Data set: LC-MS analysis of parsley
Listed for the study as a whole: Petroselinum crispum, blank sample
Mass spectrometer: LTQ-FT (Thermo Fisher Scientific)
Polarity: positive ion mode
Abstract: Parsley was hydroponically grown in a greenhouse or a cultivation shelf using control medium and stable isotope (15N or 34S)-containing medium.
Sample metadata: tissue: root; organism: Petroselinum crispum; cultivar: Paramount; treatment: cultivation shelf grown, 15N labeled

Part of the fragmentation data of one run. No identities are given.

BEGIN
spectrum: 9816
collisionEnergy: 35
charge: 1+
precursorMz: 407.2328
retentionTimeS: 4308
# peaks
389.1848(100); 371.2787(10); 259.2889(9); 361.3792(4); 343.0901(3)
END

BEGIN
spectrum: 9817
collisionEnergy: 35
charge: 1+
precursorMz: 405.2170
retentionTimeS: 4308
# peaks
387.3622(100); 369.2926(25); 213.0977(19); 275.1555(18); 377.2657(17); 386.6569(13); 359.3349(13); 191.1150(8)
341.3401(7); 257.2087(7); 293.1009(7); 235.1095(5); 197.0886(5); 281.1226(4); 289.0956(4)
END

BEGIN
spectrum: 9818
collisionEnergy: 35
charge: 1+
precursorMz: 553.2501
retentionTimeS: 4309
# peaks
405.2717(100); 406.3419(23); 423.1291(15); 477.2170(8); 535.3329(3)
END

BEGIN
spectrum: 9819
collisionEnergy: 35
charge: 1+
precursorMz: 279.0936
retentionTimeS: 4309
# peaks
200.9677(100); 219.1821(7)
END

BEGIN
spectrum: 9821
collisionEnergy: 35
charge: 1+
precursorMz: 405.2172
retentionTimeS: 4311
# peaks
387.2212(100); 369.3210(26); 213.0854(21); 275.3310(17); 377.3201(15); 359.3214(11); 341.3572(7); 235.1963(7)
293.1379(7); 257.2211(6); 197.0600(5); 191.1875(5); 281.1411(3); 289.2034(3)
END

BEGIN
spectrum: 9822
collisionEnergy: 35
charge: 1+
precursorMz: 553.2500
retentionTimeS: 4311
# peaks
405.2363(100); 406.2502(29); 423.0682(15); 477.2546(8)
END

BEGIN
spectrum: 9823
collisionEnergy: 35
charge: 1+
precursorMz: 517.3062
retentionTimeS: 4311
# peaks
184.9648(100); 499.3510(72)
END

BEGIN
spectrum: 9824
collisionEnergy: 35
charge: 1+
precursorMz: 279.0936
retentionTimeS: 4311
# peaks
200.9709(100); 219.1595(6)
END

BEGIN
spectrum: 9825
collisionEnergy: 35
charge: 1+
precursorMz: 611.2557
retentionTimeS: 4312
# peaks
535.2226(100); 593.3738(10); 507.2227(6); 592.7111(3)
END

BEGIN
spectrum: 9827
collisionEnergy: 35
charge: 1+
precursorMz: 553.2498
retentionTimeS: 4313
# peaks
405.2914(100); 477.4154(8); 423.2930(8); 535.3434(4)
END

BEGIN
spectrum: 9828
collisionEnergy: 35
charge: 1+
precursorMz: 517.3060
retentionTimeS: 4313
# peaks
184.9663(100); 499.3759(46)
END

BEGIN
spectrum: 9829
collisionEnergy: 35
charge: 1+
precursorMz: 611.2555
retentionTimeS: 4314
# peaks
535.1743(100); 593.3530(11); 507.3644(7)
END
